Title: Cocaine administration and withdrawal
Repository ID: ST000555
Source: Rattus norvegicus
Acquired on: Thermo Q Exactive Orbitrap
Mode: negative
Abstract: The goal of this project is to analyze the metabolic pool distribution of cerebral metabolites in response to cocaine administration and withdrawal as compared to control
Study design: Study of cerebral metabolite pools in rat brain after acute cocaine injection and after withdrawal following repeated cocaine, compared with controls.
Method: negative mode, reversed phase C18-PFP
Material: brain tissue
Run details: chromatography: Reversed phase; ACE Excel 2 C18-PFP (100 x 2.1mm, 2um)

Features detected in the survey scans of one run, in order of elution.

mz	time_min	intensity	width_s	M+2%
226.2	4.37	1.5e4	2	-
252.1	4.37	1.2e4	3	-
329.3	4.37	5.8e3	3	-
410.3	4.38	1.6e4	4	-
242.1	4.38	1.2e4	2	-
351.2	4.38	9.7e3	2	-
373.1	4.38	8.4e3	2	-
254.1	4.38	5.5e3	4	-
342.0	4.39	8.6e3	3	-
229.1	4.39	1.9e4	2	-
413.2	4.39	1.4e4	2	-
391.0	4.40	1.6e4	2	-
347.2	4.40	9.1e3	2	-
206.2	4.40	8.4e3	3	-
637.3	4.40	7.7e3	2	-
331.2	4.41	3.8e4	2	7
497.0	4.41	6.2e3	1	-
297.2	4.42	1.8e4	2	-
330.2	4.42	6.0e3	3	-
955.3	4.42	2.8e4	2	-
346.1	4.42	1.3e4	3	-
350.3	4.43	6.9e3	3	-
970.7	4.44	7.2e3	6	-
599.1	4.45	6.0e3	2	-
235.3	4.46	2.9e4	2	-
493.3	4.46	2.9e4	2	-
187.1	4.46	2.1e4	2	-
188.1	4.46	1.4e4	2	-
304.1	4.46	1.3e4	2	-
189.1	4.46	9.9e3	2	-
466.3	4.46	8.8e3	2	-
154.1	4.46	6.4e3	2	-
621.1	4.46	6.0e3	2	-
239.1	4.46	7.0e3	3	-
559.0	4.46	5.9e3	2	-
355.2	4.48	1.3e4	2	-
338.3	4.48	5.9e3	3	-
944.4	4.49	9.3e3	3	-
354.2	4.49	6.9e3	3	-
447.3	4.50	6.3e3	2	-
